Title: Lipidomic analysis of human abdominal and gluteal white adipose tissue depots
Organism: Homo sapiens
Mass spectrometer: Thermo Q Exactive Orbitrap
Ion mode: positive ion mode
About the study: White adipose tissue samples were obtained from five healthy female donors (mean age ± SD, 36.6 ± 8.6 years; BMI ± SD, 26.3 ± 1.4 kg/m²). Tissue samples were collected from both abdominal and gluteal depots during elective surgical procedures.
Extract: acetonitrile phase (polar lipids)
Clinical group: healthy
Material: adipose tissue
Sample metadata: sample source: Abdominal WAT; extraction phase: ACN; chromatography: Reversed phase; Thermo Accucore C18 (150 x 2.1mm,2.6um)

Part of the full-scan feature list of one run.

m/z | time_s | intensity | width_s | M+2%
290.8671 | 794 | 1.1e5 | 443 | -
408.9199 | 794 | 6.6e4 | 447 | -
480.8419 | 794 | 5.6e4 | 27 | -
825.6891 | 797 | 7.8e4 | 13 | -
640.8962 | 797 | 5.7e4 | 35 | -
424.8981 | 802 | 9.1e4 | 323 | -
816.5704 | 802 | 8.2e4 | 482 | -
269.1754 | 802 | 5.3e4 | 24 | -
986.7234 | 805 | 2.0e5 | 11 | -
846.6239 | 805 | 2.0e5 | 16 | -
572.8489 | 805 | 7.2e4 | 261 | -
372.0668 | 808 | 7.2e4 | 210 | -
742.6202 | 808 | 7.0e4 | 19 | -
296.2309 | 808 | 5.3e4 | 22 | -
603.5233 | 810 | 4.3e5 | 14 | -
802.6335 | 810 | 2.5e5 | 25 | -
596.6103 | 810 | 2.0e5 | 11 | -
818.1903 | 810 | 1.8e5 | 16 | 55
272.9451 | 810 | 1.1e5 | 512 | -
626.8461 | 810 | 7.2e4 | 14 | -
548.8297 | 810 | 6.5e4 | 16 | -
326.2333 | 810 | 5.7e4 | 54 | -
638.5734 | 813 | 4.2e5 | 16 | 15
643.5289 | 813 | 3.5e5 | 13 | -
698.5942 | 813 | 1.6e5 | 100 | -
521.9930 | 813 | 1.1e5 | 367 | -
358.8547 | 813 | 1.1e5 | 376 | -
1108.7749 | 816 | 2.5e5 | 14 | -
328.0123 | 816 | 5.2e4 | 33 | -
780.5920 | 819 | 2.3e5 | 13 | -
577.5203 | 819 | 1.1e5 | 16 | -
287.2225 | 819 | 5.3e4 | 33 | -
774.5409 | 821 | 4.6e5 | 13 | -
795.6390 | 821 | 1.7e5 | 19 | -
842.5276 | 821 | 1.4e5 | 13 | -
824.6559 | 821 | 7.0e4 | 22 | -
550.4185 | 821 | 5.7e4 | 49 | -
821.6529 | 824 | 1.9e5 | 27 | -
591.4976 | 827 | 3.2e5 | 13 | -
654.5689 | 827 | 2.3e5 | 76 | -
299.0625 | 827 | 1.1e5 | 13 | -
773.5490 | 827 | 6.9e4 | 232 | -
271.1904 | 827 | 5.9e4 | 33 | -
774.6362 | 829 | 4.0e5 | 24 | -
633.5085 | 829 | 3.0e5 | 19 | -
659.5224 | 829 | 1.2e5 | 49 | -
483.9825 | 829 | 1.1e5 | 392 | -
717.5652 | 829 | 7.4e4 | 32 | -
464.8956 | 829 | 6.8e4 | 73 | -
497.4256 | 829 | 6.6e4 | 32 | -
628.5529 | 832 | 4.7e5 | 54 | -
996.3124 | 835 | 3.0e5 | 11 | 70
280.2358 | 835 | 6.4e4 | 16 | -
682.8076 | 835 | 6.0e4 | 46 | -
481.4744 | 838 | 2.6e5 | 11 | -
756.5921 | 838 | 1.4e5 | 30 | -
903.6562 | 838 | 1.4e5 | 19 | -
526.3625 | 838 | 7.3e4 | 250 | -
365.1062 | 840 | 3.0e5 | 1248 | -
748.6226 | 840 | 2.0e5 | 30 | -
504.8611 | 840 | 1.0e5 | 336 | -
350.9879 | 840 | 6.0e4 | 27 | -
281.2119 | 840 | 5.6e4 | 16 | -
646.6154 | 843 | 2.1e5 | 11 | -
668.5975 | 843 | 1.7e5 | 11 | -
878.7454 | 843 | 6.6e4 | 57 | -
732.5531 | 843 | 5.6e4 | 19 | -
970.7291 | 846 | 3.2e5 | 11 | -
726.6254 | 846 | 9.5e4 | 208 | -
615.9589 | 846 | 6.4e4 | 24 | -
797.6264 | 848 | 1.1e5 | 38 | -
792.6733 | 848 | 8.8e4 | 13 | -
261.0930 | 848 | 6.6e4 | 407 | -
548.8301 | 848 | 5.8e4 | 33 | -
906.7783 | 848 | 5.3e4 | 14 | -
816.6498 | 851 | 2.0e5 | 30 | -
766.6569 | 854 | 1.2e5 | 24 | -
827.7024 | 856 | 3.0e5 | 43 | -
317.1156 | 856 | 8.8e4 | 903 | -
280.2357 | 856 | 6.4e4 | 43 | -
740.6414 | 859 | 1.4e5 | 27 | -
774.6018 | 859 | 1.2e5 | 16 | -
257.1001 | 859 | 5.9e4 | 24 | -
701.4110 | 862 | 2.2e5 | 16 | -
946.7275 | 862 | 2.1e5 | 11 | -
647.3865 | 862 | 7.5e4 | 46 | -
791.6367 | 862 | 7.2e4 | 16 | -
457.2739 | 862 | 6.9e4 | 81 | -
365.2783 | 862 | 6.7e4 | 49 | -
356.2894 | 862 | 6.4e4 | 293 | -
409.2726 | 862 | 5.5e4 | 60 | -
877.6399 | 865 | 3.3e5 | 22 | -
945.6270 | 865 | 1.5e5 | 16 | -
681.4215 | 865 | 1.4e5 | 16 | -
680.5841 | 865 | 1.1e5 | 22 | -
1013.6142 | 865 | 7.3e4 | 16 | -
328.2572 | 865 | 6.5e4 | 191 | -
371.3277 | 865 | 6.5e4 | 296 | -
453.3991 | 865 | 6.4e4 | 43 | -
375.3227 | 865 | 6.2e4 | 70 | -
